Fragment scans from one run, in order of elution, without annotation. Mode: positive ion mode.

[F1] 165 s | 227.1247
m/z & Relative % \\
93.069 & 8 \\
114.971 & 15 \\
139.109 & 9 \\
181.950 & 6 \\
191.142 & 9 \\
201.067 & 9 \\
204.963 & 15 \\
227.127 & 100 \\

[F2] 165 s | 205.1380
m/z & Relative % \\
87.043 & 100 \\
121.097 & 5 \\
178.123 & 11 \\
179.126 & 10 \\
181.949 & 10 \\
196.135 & 11 \\

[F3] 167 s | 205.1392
m/z & Relative % \\
87.044 & 100 \\
92.055 & 14 \\
118.941 & 12 \\
135.040 & 15 \\
153.955 & 5 \\
166.977 & 7 \\
181.023 & 11 \\

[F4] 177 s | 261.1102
m/z & Relative % \\
81.070 & 6 \\
145.105 & 6 \\
163.056 & 5 \\
200.161 & 5 \\
216.141 & 4 \\
259.116 & 6 \\
259.177 & 3 \\
259.207 & 4 \\
261.107 & 100 \\

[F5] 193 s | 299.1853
m/z & Relative % \\
79.057 & 32 \\
81.071 & 46 \\
83.089 & 51 \\
95.049 & 45 \\
99.081 & 63 \\
105.068 & 65 \\
107.085 & 25 \\
112.071 & 54 \\
121.102 & 83 \\
122.104 & 46 \\
125.094 & 28 \\
142.940 & 63 \\
155.068 & 35 \\
156.178 & 52 \\
161.131 & 58 \\
175.095 & 25 \\
177.130 & 82 \\
179.143 & 51 \\
180.147 & 48 \\
182.107 & 100 \\
183.099 & 40 \\
187.144 & 49 \\
196.105 & 54 \\
196.136 & 25 \\
197.154 & 71 \\
206.089 & 58 \\
217.143 & 22 \\
237.110 & 57 \\
239.241 & 32 \\
257.249 & 34 \\
282.195 & 54 \\
284.930 & 38 \\
297.163 & 37 \\
297.270 & 32 \\

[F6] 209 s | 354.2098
m/z & Relative % \\
89.059 & 10 \\
91.053 & 42 \\
97.065 & 8 \\
98.985 & 30 \\
99.081 & 8 \\
113.056 & 9 \\
124.072 & 8 \\
141.065 & 6 \\
143.014 & 14 \\
149.071 & 3 \\
149.097 & 9 \\
175.150 & 6 \\
177.019 & 7 \\
177.111 & 7 \\
183.048 & 12 \\
187.040 & 8 \\
191.138 & 8 \\
215.127 & 9 \\
223.074 & 8 \\
223.203 & 8 \\
235.174 & 11 \\
249.092 & 8 \\
259.225 & 12 \\
295.168 & 11 \\
298.151 & 6 \\
313.180 & 50 \\
314.185 & 16 \\
331.089 & 5 \\
331.193 & 100 \\
332.189 & 8 \\
333.191 & 8 \\

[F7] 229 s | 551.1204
m/z & Relative % \\
80.057 & 6 \\
85.099 & 15 \\
87.045 & 4 \\
89.061 & 32 \\
98.105 & 4 \\
99.041 & 5 \\
102.068 & 8 \\
124.084 & 5 \\
133.084 & 20 \\
144.075 & 5 \\
149.022 & 58 \\
150.024 & 6 \\
166.090 & 7 \\
173.138 & 4 \\
177.113 & 27 \\
193.049 & 100 \\
194.052 & 16 \\
199.100 & 4 \\
245.130 & 4 \\
248.207 & 5 \\
359.072 & 7 \\
377.218 & 8 \\
385.091 & 32 \\
386.096 & 8 \\
417.207 & 5 \\
487.313 & 5 \\
493.309 & 4 \\
501.845 & 4 \\
511.969 & 5 \\
512.326 & 36 \\
512.826 & 28 \\
512.884 & 5 \\
513.332 & 12 \\
525.284 & 7 \\
533.107 & 10 \\
544.308 & 4 \\

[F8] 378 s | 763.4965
m/z & Relative % \\
87.044 & 2 \\
89.059 & 2 \\
133.087 & 2 \\
161.129 & 2 \\
163.151 & 1 \\
309.261 & 2 \\
311.295 & 6 \\
355.265 & 2 \\
451.216 & 2 \\
462.269 & 2 \\
480.199 & 1 \\
480.279 & 5 \\
481.288 & 2 \\
703.500 & 2 \\
761.502 & 60 \\
763.499 & 100 \\

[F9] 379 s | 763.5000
m/z & Relative % \\
89.062 & 2 \\
108.079 & 2 \\
117.068 & 2 \\
117.090 & 3 \\
119.084 & 2 \\
131.086 & 2 \\
135.123 & 2 \\
147.116 & 2 \\
167.113 & 2 \\
173.131 & 2 \\
175.127 & 3 \\
179.106 & 2 \\
209.123 & 2 \\
218.191 & 2 \\
247.164 & 2 \\
309.256 & 3 \\
309.285 & 2 \\
311.295 & 9 \\
312.305 & 2 \\
338.969 & 2 \\
356.203 & 2 \\
357.284 & 2 \\
373.280 & 2 \\
454.304 & 2 \\
480.274 & 11 \\
481.274 & 3 \\
511.302 & 2 \\
604.338 & 2 \\
639.413 & 2 \\
703.444 & 3 \\
703.502 & 2 \\
704.502 & 2 \\
760.472 & 2 \\
761.407 & 2 \\
761.502 & 63 \\
763.497 & 100 \\

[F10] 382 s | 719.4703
m/z & Relative % \\
89.054 & 1 \\
93.070 & 1 \\
311.293 & 8 \\
312.296 & 1 \\
315.753 & 1 \\
329.262 & 1 \\
407.172 & 1 \\
451.215 & 1 \\
556.456 & 1 \\
575.492 & 2 \\
659.462 & 2 \\
717.475 & 44 \\
719.471 & 100 \\

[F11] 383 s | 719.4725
m/z & Relative % \\
107.086 & 1 \\
109.099 & 1 \\
156.104 & 1 \\
177.109 & 1 \\
275.104 & 1 \\
311.292 & 7 \\
393.818 & 1 \\
546.522 & 1 \\
575.496 & 2 \\
576.496 & 1 \\
659.461 & 1 \\
717.475 & 50 \\
717.561 & 1 \\
719.472 & 100 \\

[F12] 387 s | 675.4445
m/z & Relative % \\
79.055 & 1 \\
85.104 & 1 \\
87.043 & 1 \\
89.062 & 1 \\
91.052 & 1 \\
99.081 & 1 \\
108.089 & 1 \\
112.121 & 1 \\
115.111 & 2 \\
117.090 & 3 \\
119.087 & 1 \\
131.084 & 1 \\
133.087 & 1 \\
147.125 & 1 \\
173.152 & 2 \\
176.133 & 1 \\
186.119 & 2 \\
217.109 & 1 \\
252.191 & 1 \\
263.263 & 1 \\
282.163 & 1 \\
287.201 & 1 \\
300.275 & 1 \\
309.270 & 1 \\
310.279 & 1 \\
312.293 & 1 \\
313.207 & 1 \\
372.368 & 1 \\
407.173 & 2 \\
508.513 & 1 \\
537.484 & 1 \\
537.504 & 1 \\
615.453 & 1 \\
672.538 & 1 \\
673.447 & 26 \\
675.446 & 100 \\

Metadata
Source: Homo sapiens
MS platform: maXis
Preparation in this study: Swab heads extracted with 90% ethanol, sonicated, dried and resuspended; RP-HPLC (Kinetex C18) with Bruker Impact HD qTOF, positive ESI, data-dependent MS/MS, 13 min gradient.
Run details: extract: 90% ethanol; method: RP C18 LC-MS/MS positive, maXis qTOF; material: feces (swab extract)
Data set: AMG 500 antibiotics 09222016
Tags: Fecal, American Gut, antibiotic
